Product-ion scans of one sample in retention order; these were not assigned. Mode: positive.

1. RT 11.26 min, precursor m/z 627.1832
624.4435:999 624.9542:892 625.4630:492

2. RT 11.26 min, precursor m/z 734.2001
687.1385:999 686.8040:713 687.4733:657 731.1588:437 424.2776:351 731.4995:317 482.3186:314 117.0958:313 730.8281:293 709.4662:261 447.2916:259 687.8116:258 438.2881:245 453.2976:231 540.3618:223 409.2698:217 477.3008:194 395.2532:188 371.2422:187 511.3286:167 563.3814:166 186.1279:164

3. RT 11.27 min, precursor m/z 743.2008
687.1367:999 686.8039:823 687.4723:745 687.8101:275 688.1396:124 389.2536:112 721.1722:104 417.2663:103 741.1608:89 475.3123:86 504.3223:85 740.8254:84 467.3112:82 720.8232:80 417.7693:75 721.4963:74 475.8114:73 380.2543:72 313.2001:71 701.8096:69 446.2868:69 409.2696:66

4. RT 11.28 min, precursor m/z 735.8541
687.1366:999 687.4743:776 686.8011:703 482.3141:615 540.3596:457 438.2906:413 453.2958:362 447.2942:345 424.2751:334 117.0961:332 496.3344:329 709.4647:314 409.2687:313 467.3120:309 505.3352:307 453.7961:283 380.2495:277 621.4220:263 525.3563:256 687.8129:251 389.2558:250 395.2561:241

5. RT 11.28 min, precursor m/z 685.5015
679.4606:999 438.2900:946 467.3121:883 447.2938:867 389.2547:855 496.3329:834 505.3377:813 621.4219:796 409.2707:748 380.2505:713 563.3801:647 525.3541:572 467.8122:551 438.7936:537 496.8335:515 117.0956:443 525.8563:416 554.8773:408 409.7704:402 680.4631:377 175.1382:374 351.2291:362

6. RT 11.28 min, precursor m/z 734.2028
687.1415:999 686.8024:875 687.4740:484 482.3161:479 447.2958:352 731.1695:322 687.8047:312 117.0962:298 395.2517:278 453.2924:265 679.4589:263 389.2534:258 730.8369:238 438.2882:236 467.3144:235 395.7557:234 731.4904:225 366.2342:221 409.2696:211 477.3107:200 419.2626:198 99.0847:190

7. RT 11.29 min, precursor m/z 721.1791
701.8124:999 701.4775:935 702.1553:442 702.4885:428 718.7315:403 718.9812:360 718.4703:337 132.1057:302 719.2238:243 117.0950:223 719.4845:207 233.1771:207 686.8018:195 389.2523:180 438.2991:168 467.3078:159 467.8113:154 86.1012:153 496.3329:152 460.3037:151 717.4869:150 687.4775:149

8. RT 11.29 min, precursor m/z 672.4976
108.0902:999 670.9510:708 505.3358:699 175.1380:667 117.0956:643 157.1278:529 166.1333:524 137.1117:479 621.4163:455 233.1824:410 389.2467:380 115.0792:350 652.4304:309 670.4579:304 563.3702:298 447.2921:287 371.2468:272 409.2747:259 670.6866:259 653.1918:250 331.1950:246 87.0510:237

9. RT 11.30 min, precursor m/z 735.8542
686.8063:999 687.1404:958 438.2909:834 687.4743:809 540.3564:673 453.2963:627 117.0965:510 467.3116:510 447.2932:503 511.3377:487 733.4920:486 395.2538:480 409.2704:476 732.9829:461 482.3154:457 709.4758:450 389.2533:420 395.7550:411 186.1277:395 679.4652:383 733.7372:370 687.8108:369

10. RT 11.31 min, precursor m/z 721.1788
701.4797:999 701.8124:694 702.1525:568 718.7281:469 719.2319:423 718.9788:329 718.4755:284 132.1072:279 389.2523:270 505.3396:264 703.4824:252 438.2902:247 175.1390:239 717.4952:216 157.1271:201 679.4645:200 117.0950:194 467.3135:176 702.4717:171 719.4703:169 380.7522:167 491.3155:166

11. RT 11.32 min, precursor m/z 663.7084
660.1908:999 660.4454:615 661.4745:512 660.6883:467 569.8946:384 661.4055:373 410.2585:363 496.3317:346 371.2431:297 177.1168:287 659.9468:280 504.3312:273 577.3829:266

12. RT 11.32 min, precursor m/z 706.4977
687.1401:999 686.8037:950 687.4742:459 687.8080:228 703.4791:181 703.2272:161 702.9764:123 702.8223:104 703.7286:101 688.1436:84 703.1532:60 703.9780:50

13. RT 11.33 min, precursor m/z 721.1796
701.4826:999 701.8129:733 718.7334:702 702.1478:652 718.9855:633 718.4751:473 460.3065:459 719.4952:401 679.4603:383 505.3370:382 431.2872:375 447.2959:373 132.1070:365 331.2104:363 389.2556:358 438.2941:337 117.0948:334 621.4167:328 175.1379:327 489.3257:323 717.7222:321 233.1819:297

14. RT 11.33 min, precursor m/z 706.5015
687.1382:999 686.8034:973 687.4728:673 703.4767:258 687.8070:246 703.2257:203 703.7265:133 702.9737:87 702.8210:85 703.9771:84 688.1451:65 703.1475:56

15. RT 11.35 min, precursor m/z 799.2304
735.5054:999 735.8439:707 686.8022:704 687.1426:664 525.3525:653 750.5052:584 750.8561:444 687.4681:438 409.2687:409 750.1848:401 115.0799:398 496.3346:389 721.5068:378 736.1658:375 554.3657:366 467.3130:361 447.2952:349 795.5443:332 583.3932:318 797.5109:312 519.8316:306 461.2974:303

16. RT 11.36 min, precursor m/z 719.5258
716.4878:999 409.2713:796 117.0961:746 447.2942:656 716.8200:599 489.3201:579 389.2490:565 373.2423:537 431.2810:527 460.3031:523 505.3347:466 716.1482:438 115.0796:429 175.1369:418 402.2662:416 467.8114:416 621.4211:405 460.8063:393 467.3145:385 665.4439:385 409.7722:378 518.3435:360

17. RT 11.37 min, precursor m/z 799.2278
467.3105:999 525.3531:999 736.1740:957 438.2944:948 720.8336:883 735.4898:826 735.8445:798 687.1426:761 467.8126:723 750.8588:686 686.8024:677 795.5424:672 750.1802:653 750.5103:649 736.5074:644 563.3818:635 496.3307:630 721.1620:630 518.3467:607 490.3147:597 784.5350:546 409.2774:523

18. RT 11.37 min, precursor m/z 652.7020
649.4333:999 650.4269:789 649.6879:626 649.1774:587 648.9370:357 649.3820:349 577.3780:333 591.3974:325 651.1172:309

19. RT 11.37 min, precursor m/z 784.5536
735.8318:999 735.5018:868 736.1677:738 721.5048:465 720.8275:435 721.1684:386 687.1388:376 736.5071:362 686.8116:337 438.2862:332 395.2533:293 453.2936:263 467.3080:258 410.7814:246 764.8555:246 765.5244:236 475.8127:231 706.8275:231 475.3025:224 687.4819:221 737.1714:219 765.1862:209

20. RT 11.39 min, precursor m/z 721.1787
467.3092:999 438.2893:802 460.3010:756 409.2689:705 505.3416:659 518.3496:624 433.2808:605 380.2484:561 447.2907:542 431.2848:528 718.7394:501 679.4556:494 402.2583:487

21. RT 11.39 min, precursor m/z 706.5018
686.8069:999 687.1368:815 687.4708:595 703.4757:584 703.2300:572 687.8064:378 409.2700:326 703.7318:309 467.3114:274 702.9759:258 438.2916:252 447.2935:213 496.3329:211 679.4612:208 380.2514:208 409.7740:179 505.3318:161 467.8144:160 621.4205:158 703.9846:158 525.3580:155 563.3777:137

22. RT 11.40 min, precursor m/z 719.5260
489.3239:999 447.2939:976 716.4871:965 467.3097:963 438.2887:824 409.2680:813 389.2502:775 505.3359:737 402.2631:722 518.3430:691 563.3792:684 373.2402:678 431.2819:676 460.3052:663 679.4630:655 433.2804:623 117.0953:595 496.3328:578 157.1283:547 491.3135:524 518.8450:524 233.1790:517

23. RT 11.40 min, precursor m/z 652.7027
649.1728:999 649.4376:880 649.9247:792 650.4300:782 648.9293:616 518.3495:533 540.3590:523 411.2547:512 417.2685:492 216.9254:476 533.3515:471 388.2476:461 504.3347:445 525.8494:445 554.3671:440

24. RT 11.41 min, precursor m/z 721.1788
518.3418:999 467.3119:838 431.2845:823 460.3034:806 496.3334:678 409.2729:659 679.4608:636 489.3259:596 621.4164:583 402.2603:580 117.0968:571 447.2946:565 380.2474:553 433.2808:553 373.2416:518 525.3521:517 438.2934:477

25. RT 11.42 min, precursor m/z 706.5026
687.1384:999 686.8039:854 703.4764:808 703.2241:622 703.7249:599 496.3300:569 409.2687:561 438.2850:538 687.4734:499 467.3094:486 447.2941:478 380.2482:467 679.4626:461 389.2510:446 621.4172:434 702.9786:390 505.3340:364 563.3730:336 525.3526:332 371.2435:329 409.7727:326 175.1374:309

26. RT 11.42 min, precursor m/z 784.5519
721.1620:999 735.5013:765 735.8378:707 720.8258:588 721.4896:580 468.3012:507 467.3149:484 706.1646:429 706.8217:424 736.1609:416 117.0968:393 737.4970:354 686.8066:349 439.2811:322 409.2752:320 721.8295:312 496.3320:307 706.4921:307 736.5005:304 389.2499:291 381.2424:289 621.4348:284

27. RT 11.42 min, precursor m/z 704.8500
703.2299:999 701.8162:974 701.4803:657 702.1517:625 438.2923:573 409.2690:568 702.9728:486 467.3112:447 686.8075:416 380.2489:412 496.3336:410 505.3354:392 679.4576:388 563.3762:382 702.4844:364 525.3532:360 621.4227:347 687.1381:347 389.2506:320 447.2928:312 117.0965:304 186.1284:270

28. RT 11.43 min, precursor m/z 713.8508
711.2242:999 711.4768:975 711.7271:569 710.9766:558 467.3112:398 489.3222:342 711.9701:315 438.2898:313 687.4775:286 409.2688:279 431.2826:258 373.2403:252 117.0956:248 380.2486:226 496.3332:217 460.3040:192 438.7903:190 402.2642:184 447.2967:179 687.8120:175 467.8142:168 389.2533:167

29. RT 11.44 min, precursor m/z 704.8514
703.2258:999 409.2687:897 467.3103:869 701.8148:799 438.2906:773 701.4798:709 496.3319:699 679.4614:651 702.9762:648 389.2539:632 447.2929:571 702.1431:569 563.3781:553 117.0955:532 621.4167:514 505.3341:497 380.2517:486 525.3528:475 554.3739:384 438.7930:375 686.8047:349 687.1382:329

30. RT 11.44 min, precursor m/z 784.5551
721.1635:999 735.8347:539 706.1531:493 706.4868:479 468.2979:354 439.2778:348 737.5021:333 584.3854:329 706.8174:312 497.3235:302 720.8243:294 769.8616:279 721.5026:277 584.8767:264 736.1759:248 496.3289:246 526.3502:241 157.1059:237 707.1441:237 525.3621:235 467.3043:231 389.2547:216

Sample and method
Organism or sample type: Mus musculus
Instrument: impact
Preparation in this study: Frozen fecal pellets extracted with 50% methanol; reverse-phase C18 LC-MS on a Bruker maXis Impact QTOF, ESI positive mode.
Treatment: Trypanosoma cruzi infection (CL+Luc)
Health: Chagas disease (infected)
Latitude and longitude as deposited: 32.84 N, 117.26 W
Time: day 35 post-infection
Method: LC-MS C18 positive ESI, maXis Impact
Infection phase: post
Material: feces
Extract: 50% methanol
